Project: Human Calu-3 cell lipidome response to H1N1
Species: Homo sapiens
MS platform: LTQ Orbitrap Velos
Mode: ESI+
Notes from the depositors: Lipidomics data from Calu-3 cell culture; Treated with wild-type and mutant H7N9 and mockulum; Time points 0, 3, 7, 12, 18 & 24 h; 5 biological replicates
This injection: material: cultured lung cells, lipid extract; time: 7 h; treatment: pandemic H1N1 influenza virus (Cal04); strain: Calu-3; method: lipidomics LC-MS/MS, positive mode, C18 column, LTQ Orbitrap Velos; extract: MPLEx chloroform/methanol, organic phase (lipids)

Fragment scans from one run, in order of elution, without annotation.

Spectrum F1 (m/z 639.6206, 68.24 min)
strong (>30%): 621.628 639.622
medium (5-30%): 283.262 284.277 311.219 312.303 499.469 535.560 545.319 557.471 561.469 567.308 579.443 581.556 582.682 583.448 596.425 597.708 622.527 623.560
weak (<5%): 207.202 308.793 510.479 512.493 513.522 584.502 587.881 630.928

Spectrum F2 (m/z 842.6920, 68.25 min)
strong (>30%): 184.048 718.693 719.716 783.625 825.742
medium (5-30%): 285.911 376.427 395.305 451.219 503.324 585.571 587.501 600.449 606.674 620.144 645.707 649.673 656.554 740.724 755.738 767.512 768.767 781.544 782.753 784.678 810.344 823.986 824.773

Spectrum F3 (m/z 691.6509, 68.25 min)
strong (>30%): 95.084 97.100 109.100 184.071 691.642
medium (5-30%): 93.069 96.088 98.103 107.084 110.103 111.115 121.099 123.115 124.119 125.131 135.115 136.118 137.131 149.130 185.074 247.238 265.249 339.286
weak (<5%): 163.145 165.161 266.252 293.297 599.602

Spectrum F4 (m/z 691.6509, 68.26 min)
strong (>30%): 673.681
medium (5-30%): 339.275
weak (<5%): 184.018 247.218 265.304 283.288 351.386 367.337 391.370 421.431 423.462 581.809 599.726 617.779 631.451 655.710 672.803 674.358

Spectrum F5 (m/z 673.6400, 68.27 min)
strong (>30%): 95.084 97.100 111.115
medium (5-30%): 107.084 109.100 121.100 123.115 125.131 135.115 137.131 149.130
weak (<5%): 93.069 97.064 105.069 111.079 125.094 133.100 139.110 151.146 153.126 163.146 165.161 177.162 191.177 219.206 247.239 265.249 323.291

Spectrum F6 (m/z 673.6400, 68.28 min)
strong (>30%): 373.406 391.403
medium (5-30%): 233.230 289.305 307.278 323.234 363.335 417.380 655.662 656.552
weak (<5%): 149.094 151.143 163.149 191.182 205.215 219.237 221.233 223.212 247.271 261.297 291.308 293.265 321.390 345.312 399.446 405.497 599.770 657.492

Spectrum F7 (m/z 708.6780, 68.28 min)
strong (>30%): 184.071 551.318
medium (5-30%): 98.059 116.069 133.084 146.979 185.074 186.075 207.961 277.212 340.315 358.330 495.258 514.878 607.379 667.227 690.700
weak (<5%): 93.069 95.084 108.068 111.115 123.116 202.842 233.186 249.936 327.175 439.695 573.519

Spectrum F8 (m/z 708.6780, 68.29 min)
strong (>30%): 673.703 690.678 691.659
medium (5-30%): 563.684 663.555 674.489 692.588
weak (<5%): 301.166 339.410 369.355 448.460 466.446 471.464 491.359 539.783 570.670 578.455 582.375 583.447 585.574 648.700 649.490 651.025 652.607 667.419 668.175 680.685 700.610

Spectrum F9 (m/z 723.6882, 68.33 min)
strong (>30%): 364.271 681.598 706.563
medium (5-30%): 361.277 458.431 468.350 583.653 599.509 600.631 601.740 625.613 626.539 663.575 664.550 665.593 685.290 707.520 708.401 714.660
weak (<5%): 198.215 365.261 367.391 386.271 493.185 505.678 654.504 666.697 695.356

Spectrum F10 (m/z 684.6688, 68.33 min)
strong (>30%): 149.043 221.081 341.014 355.065 359.024 429.083
medium (5-30%): 225.039 239.092 285.008 296.084 299.057 312.714 325.729 342.017 349.242 353.261 353.756 355.696 360.023 430.083 439.372 467.404 647.248 663.055

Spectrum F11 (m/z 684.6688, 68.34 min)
strong (>30%): 429.151 430.117 649.650 666.693 667.574
medium (5-30%): 341.026 341.957 354.992 356.145 411.354 439.338 467.557 565.703 607.268 625.446 626.549 648.780 668.514
weak (<5%): 221.033 495.576 501.062 538.014 551.467 593.522 596.435 624.596 638.612 650.432

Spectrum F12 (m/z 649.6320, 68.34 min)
strong (>30%): 97.100 98.103 111.115
medium (5-30%): 95.084 96.088 109.100 110.103 112.119 123.116 125.131
weak (<5%): 93.068 94.072 99.106 121.100 124.119 126.133 135.115 137.131 141.832 141.973 408.852 437.281 442.036 510.582 617.596 645.610

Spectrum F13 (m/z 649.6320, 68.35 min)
strong (>30%): 374.383 375.421 391.387 392.386 393.378
medium (5-30%): 234.232 248.261 297.290 298.275 373.372 589.409 593.411 631.593 632.452
weak (<5%): 137.116 149.113 151.134 163.135 166.125 177.161 191.188 238.238 239.232 262.308 276.342 291.328 304.341 321.383

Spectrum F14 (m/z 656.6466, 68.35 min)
strong (>30%): 621.706 638.584 639.580
medium (5-30%): 215.219 273.186 383.340 439.460 441.265 467.455 483.374 485.130 495.541 496.475 537.544 562.521 572.235 578.723 596.753 597.727 598.797 600.166 610.828 620.569 625.531 640.333
weak (<5%): 283.295 474.396 561.885

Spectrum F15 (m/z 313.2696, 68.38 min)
strong (>30%): 239.169 257.194
medium (5-30%): 109.095 111.140 123.149 125.065 137.062 151.064 165.110 201.072 221.171 267.210 295.175
weak (<5%): 69.064 89.106 103.061 139.003 173.031 179.178 183.207 205.132 213.058 215.242 219.154 219.829 269.241 296.116 311.109

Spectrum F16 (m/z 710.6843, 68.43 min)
strong (>30%): 675.741 693.072 693.777
medium (5-30%): 565.640
weak (<5%): 301.209 311.252 325.298 339.366 411.455 425.383 426.401 454.495 465.482 511.363 527.543 577.605 586.460 587.722 591.757 647.878 651.069 652.608 665.519 666.361 669.132 674.785 676.906 694.594

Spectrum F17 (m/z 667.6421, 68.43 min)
strong (>30%): 311.290 312.294
medium (5-30%): 95.084 97.100 109.100 110.102 111.116 121.100 133.100 135.078 283.258 284.263 327.170 442.115 442.277
weak (<5%): 126.137 414.935

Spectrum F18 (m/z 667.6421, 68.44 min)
strong (>30%): 649.630 650.700
medium (5-30%): 311.337 312.334 313.281 314.249 315.257 383.322 632.555
weak (<5%): 259.272 283.226 340.361 354.399 411.353 459.315 513.457 523.312 553.227 575.615 608.390 609.394 610.404 611.457 614.712 622.554 631.783 633.306 659.253

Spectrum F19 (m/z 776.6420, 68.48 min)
strong (>30%): 184.092
medium (5-30%): 640.235 652.372 667.019 718.841 744.367 758.783
weak (<5%): 185.057 357.209 459.297 468.016 483.316 503.592 588.551 593.534 635.589 660.514 675.079 679.055 716.592 733.797 757.283 759.724 761.643

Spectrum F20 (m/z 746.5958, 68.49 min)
strong (>30%): 184.038 489.466 517.415 545.473 573.656
medium (5-30%): 185.045 463.388 467.330 491.407 495.529 518.370 519.402 523.604 524.607 546.639 551.658 574.581 575.611 716.675 727.776
weak (<5%): 464.337 525.575 547.553 629.695 673.550 685.648 703.651 709.619

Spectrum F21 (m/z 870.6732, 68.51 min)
strong (>30%): 184.063 462.332 488.264 492.216 558.566 746.796 811.724
medium (5-30%): 305.973 460.400 461.352 464.374 490.390 504.080 520.617 542.412 544.478 546.396 581.508 589.240 615.639 685.818 724.755 747.681 748.294 810.480 852.229 852.961 853.930

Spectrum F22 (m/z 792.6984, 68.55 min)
strong (>30%): 184.068 490.503 493.486 567.634 575.520 612.697 645.739 646.806 647.570 649.786 651.783 668.842 669.592 670.775 709.841 733.653 754.574 762.600 775.234
medium (5-30%): 382.171 507.441 521.381 568.566 578.614 620.038 648.430 713.342 732.598

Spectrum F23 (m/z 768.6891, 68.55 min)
strong (>30%): 579.610 709.542
medium (5-30%): 184.011 467.485 468.548 469.466 494.525 495.510 496.494 497.517 522.458 523.589 550.698 551.588 578.667 627.663 751.712
weak (<5%): 482.497 493.575 521.541 549.584 563.718 585.581 622.801 710.629 711.276 725.665 750.745

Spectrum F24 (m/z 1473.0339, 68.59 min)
strong (>30%): 599.479 719.586 853.498 871.325 880.607 895.679 897.542 898.688 906.632 1190.662 1247.652 1385.135 1387.753 1411.526 1424.505 1428.515 1454.331 1455.131 1456.213
medium (5-30%): 695.112 773.464 819.490 868.696 1219.240 1370.163 1378.177 1412.849 1419.666

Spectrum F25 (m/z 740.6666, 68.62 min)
strong (>30%): 387.243 471.913 595.408 616.641 647.469 666.460 689.746 710.793 722.238 723.754 736.194
medium (5-30%): 203.209 234.197 245.249 349.250 361.078 362.221 379.449 533.440 557.880 593.865 656.874 682.699 684.359 686.861 697.385 707.074 708.696

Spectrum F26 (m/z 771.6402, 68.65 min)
strong (>30%): 184.071 771.636
medium (5-30%): 185.074 467.402 489.384 493.418 515.399 577.510 599.492
weak (<5%): 95.084 97.100 109.100 123.115 124.998 135.115 137.130 146.979 155.141 239.233 265.249 495.434 517.416 521.449 543.430 549.479 566.548 571.461 712.520

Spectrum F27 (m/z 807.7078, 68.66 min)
strong (>30%): 184.071
medium (5-30%): 146.980 603.521 625.508
weak (<5%): 120.965 127.044 128.991 139.025 164.005 168.072 185.075 205.136 279.916 367.972 408.315 633.506 749.496 765.572 798.084

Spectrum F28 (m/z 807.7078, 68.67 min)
strong (>30%): 625.640 749.577
medium (5-30%): 312.342 331.274 470.286 477.575 524.488 526.424 538.429 556.365 569.432 589.646 626.675 684.807 724.465 777.539 780.598 791.079 796.368
weak (<5%): 411.067 437.176 454.075 462.244 500.728 528.164 533.116 552.594 555.491

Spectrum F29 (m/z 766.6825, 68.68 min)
strong (>30%): 467.403 493.418 577.510
medium (5-30%): 95.084 97.100 109.100 111.115 121.100 123.115 135.115 137.131 155.141 184.071 239.233 265.249 465.388 495.434 521.448 549.480 605.544
weak (<5%): 149.130 151.146 211.202 237.218 247.239 313.269 439.374 523.463

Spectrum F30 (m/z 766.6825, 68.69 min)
strong (>30%): 467.475 493.481 495.478 577.573
medium (5-30%): 465.469 521.513 523.543 549.529 605.617 749.702
weak (<5%): 439.444 494.130 551.519
